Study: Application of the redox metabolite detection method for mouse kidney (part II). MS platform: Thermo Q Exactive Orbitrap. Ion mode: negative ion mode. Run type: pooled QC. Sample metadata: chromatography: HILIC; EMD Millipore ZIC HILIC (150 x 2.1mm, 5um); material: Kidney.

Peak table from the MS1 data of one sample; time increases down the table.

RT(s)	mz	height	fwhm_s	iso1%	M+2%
544	728.177	8.2e5	9	-	-
544	211.001	7.9e5	7	-	-
544	131.035	7.3e5	10	-	-
544	230.020	5.9e5	11	-	-
544	198.025	5.8e5	9	-	-
544	302.101	5.7e5	14	-	-
544	353.096	5.6e5	12	-	-
544	631.142	4.7e5	10	-	-
544	265.147	2.8e5	4	-	-
544	579.125	2.5e5	4	-	-
545	300.054	9.0e4	12	-	-
545	521.079	8.8e4	13	-	-
545	79.957	9.1e5	9	-	-
545	682.160	8.2e5	4	10	-
545	538.083	8.2e5	4	-	-
545	596.086	3.5e5	12	20	-
545	241.217	3.4e5	4	-	-
545	297.047	3.3e5	4	-	-
547	678.138	9.7e4	14	-	-
547	389.013	8.4e4	19	-	-
547	300.025	8.0e4	9	-	-
547	544.070	5.2e5	9	-	-
547	361.047	3.1e5	4	-	-
547	288.917	2.6e5	4	-	-
548	394.965	2.1e5	6	-	-
548	116.007	6.1e5	17	-	-
548	304.071	4.9e5	6	-	-
548	493.052	3.0e5	10	-	-
548	86.001	3.0e5	9	-	-
548	474.069	2.6e5	4	-	-
548	237.124	2.3e5	4	-	-
548	393.014	2.1e5	6	-	-
550	187.008	6.7e5	12	-	-
550	406.009	6.0e5	16	-	-
550	354.064	2.1e5	13	-	-
551	79.957	9.6e5	7	-	-
551	624.068	3.4e5	9	-	-
551	501.046	3.0e5	4	-	-
551	521.033	2.8e5	9	-	-
551	458.082	2.7e5	6	-	-
551	102.020	2.5e5	7	-	-
551	425.054	2.3e5	4	-	-
551	300.120	2.3e5	4	-	-
551	299.032	1.9e5	4	-	-
553	125.005	6.9e5	22	-	-
553	393.048	6.3e5	17	-	-
553	374.041	5.5e5	4	-	-
553	349.042	5.0e5	5	-	-
553	253.002	3.5e5	12	-	-
553	376.041	2.6e5	4	-	-
553	323.025	2.3e5	4	-	-
553	278.002	1.7e5	6	-	-
553	297.047	1.6e5	4	-	-
553	500.053	1.6e5	10	-	-
553	407.013	1.5e5	4	-	-
554	112.988	9.2e5	12	-	-
554	88.004	2.5e5	178	-	-
554	402.165	2.4e5	7	-	-
554	334.045	2.2e5	6	-	-
554	364.042	1.9e5	17	-	-
554	292.058	1.8e5	9	-	-
554	305.135	1.8e5	7	-	-
554	316.991	1.6e5	7	-	-
554	273.092	1.6e5	4	-	-
554	315.050	1.5e5	4	-	-
554	249.170	1.4e5	4	-	-
554	343.076	1.2e5	6	-	-
554	337.077	1.1e5	4	-	-
556	127.051	8.6e5	12	-	-
556	174.998	4.1e5	4	-	-
556	912.135	3.2e5	7	-	-
556	171.103	2.8e5	177	-	-
556	282.252	2.4e5	4	-	-
556	562.037	1.4e5	15	-	-
556	294.181	9.6e4	6	-	-
556	335.094	9.4e4	6	-	-
557	394.965	9.1e5	3	-	-
557	161.046	7.7e5	15	-	-
557	108.012	7.7e5	10	-	-
557	115.076	7.2e5	174	-	-
557	839.143	7.2e5	12	-	-
557	164.000	6.2e5	10	-	-
557	73.569	5.4e5	15	-	-
557	124.013	5.2e5	6	-	-
557	175.040	4.2e5	6	-	-
557	123.902	4.1e5	18	-	-
557	283.264	4.0e5	7	-	-
557	229.976	3.5e5	9	-	-
557	254.034	3.5e5	10	-	-
557	121.041	3.1e5	32	-	-
557	167.044	3.0e5	13	-	-
557	265.020	2.9e5	9	-	-
557	333.077	2.9e5	3	-	-
557	391.032	2.9e5	4	-	-
557	130.014	2.9e5	23	-	-
557	75.009	2.6e5	10	-	-
557	392.052	2.6e5	4	-	-
557	116.983	2.5e5	16	-	-
557	409.044	2.5e5	2	-	-
557	382.063	2.1e5	4	-	-
